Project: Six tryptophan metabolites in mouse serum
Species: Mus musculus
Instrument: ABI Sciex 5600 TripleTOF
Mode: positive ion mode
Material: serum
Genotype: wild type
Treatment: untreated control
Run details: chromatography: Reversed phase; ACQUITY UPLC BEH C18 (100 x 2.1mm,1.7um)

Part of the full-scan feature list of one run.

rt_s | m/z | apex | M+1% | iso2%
487 | 158.1543 | 1.3e2 | - | -
490 | 130.9662 | 1.5e3 | - | -
490 | 329.1581 | 5.1e2 | - | -
490 | 203.0534 | 1.5e2 | - | -
492 | 186.2213 | 1.6e3 | - | -
492 | 161.0951 | 8.4e2 | - | -
492 | 870.5255 | 2.1e2 | - | -
497 | 236.1673 | 9.2e2 | 28 | -
497 | 223.0934 | 5.1e2 | - | -
497 | 137.0951 | 2.0e2 | - | -
497 | 503.3175 | 1.6e2 | - | -
497 | 311.1478 | 1.5e2 | - | -
497 | 245.0763 | 1.4e2 | - | -
497 | 191.1054 | 1.3e2 | - | -
499 | 343.1728 | 7.8e2 | - | -
499 | 269.0999 | 5.6e2 | - | -
499 | 142.9652 | 4.1e2 | - | -
499 | 459.2554 | 3.9e2 | - | -
499 | 512.3447 | 3.1e2 | - | -
499 | 523.3082 | 2.9e2 | - | -
499 | 285.2785 | 2.9e2 | - | -
499 | 227.1270 | 2.8e2 | - | -
499 | 71.9291 | 2.7e2 | - | -
499 | 205.0827 | 2.3e2 | - | -
499 | 114.9705 | 2.3e2 | - | -
499 | 454.3025 | 2.3e2 | - | -
499 | 235.1333 | 2.3e2 | - | -
499 | 341.1540 | 2.3e2 | - | -
499 | 432.2706 | 2.0e2 | - | -
499 | 279.1790 | 1.8e2 | - | -
499 | 286.1357 | 1.6e2 | - | -
499 | 418.2457 | 1.4e2 | - | -
499 | 91.0140 | 1.4e2 | - | -
499 | 388.2398 | 1.2e2 | - | -
501 | 195.0995 | 6.9e2 | - | -
501 | 233.0782 | 4.1e2 | - | -
501 | 109.1008 | 2.2e2 | - | -
501 | 59.0491 | 9.3e1 | - | -
504 | 237.1101 | 3.1e2 | - | -
506 | 202.2164 | 1.1e3 | - | -
506 | 283.1524 | 8.9e2 | - | -
506 | 241.1413 | 1.9e2 | - | -
509 | 177.0908 | 3.6e2 | - | -
509 | 563.3769 | 2.8e2 | - | -
509 | 985.2092 | 2.2e2 | - | -
509 | 360.2066 | 2.1e2 | - | -
509 | 445.2394 | 1.7e2 | - | -
509 | 210.9318 | 1.0e2 | - | -
511 | 122.9636 | 9.2e2 | - | -
511 | 447.2932 | 7.8e2 | - | -
511 | 371.2050 | 5.2e2 | - | -
511 | 186.9564 | 5.2e2 | - | -
511 | 351.2375 | 5.1e2 | - | -
511 | 583.4061 | 4.6e2 | - | -
511 | 337.2225 | 4.3e2 | - | -
511 | 373.1828 | 4.3e2 | - | -
511 | 547.5825 | 4.2e2 | - | -
511 | 82.9965 | 3.7e2 | - | -
511 | 172.9770 | 3.3e2 | - | -
511 | 208.9437 | 3.2e2 | - | -
511 | 392.2871 | 3.2e2 | - | -
511 | 281.1364 | 3.0e2 | - | -
511 | 72.9369 | 2.9e2 | - | -
511 | 373.1004 | 2.9e2 | - | -
511 | 393.2980 | 2.7e2 | - | -
511 | 294.1944 | 2.6e2 | - | -
511 | 145.9294 | 2.5e2 | - | -
511 | 500.3792 | 2.5e2 | - | -
511 | 440.3225 | 2.5e2 | - | -
511 | 410.2805 | 2.3e2 | - | -
511 | 473.2699 | 2.2e2 | - | -
511 | 61.0072 | 2.1e2 | - | -
511 | 313.9053 | 2.1e2 | - | -
511 | 275.1642 | 2.1e2 | - | -
511 | 344.1769 | 1.8e2 | - | -
511 | 214.1132 | 1.8e2 | - | -
511 | 261.1327 | 1.8e2 | - | -
511 | 194.1186 | 1.6e2 | - | -
511 | 277.1402 | 1.5e2 | - | -
511 | 131.9674 | 1.5e2 | - | -
511 | 289.2008 | 1.5e2 | - | -
511 | 275.8895 | 1.3e2 | - | -
511 | 293.8565 | 1.3e2 | - | -
511 | 83.9405 | 1.2e2 | - | -
511 | 155.0681 | 1.2e2 | - | -
511 | 145.9546 | 1.2e2 | - | -
511 | 237.1459 | 1.1e2 | - | -
511 | 299.1833 | 1.1e2 | - | -
511 | 56.9652 | 9.3e1 | - | -
513 | 249.1101 | 5.4e2 | - | -
513 | 159.9634 | 2.9e2 | - | -
513 | 67.0216 | 2.7e2 | - | -
513 | 305.1593 | 2.6e2 | - | -
513 | 209.1173 | 2.3e2 | - | -
513 | 449.2723 | 2.3e2 | - | -
513 | 287.1471 | 2.2e2 | - | -
513 | 567.3344 | 2.1e2 | - | -
513 | 495.3144 | 1.9e2 | - | -
513 | 341.1591 | 1.8e2 | - | -
513 | 139.9642 | 1.6e2 | - | -
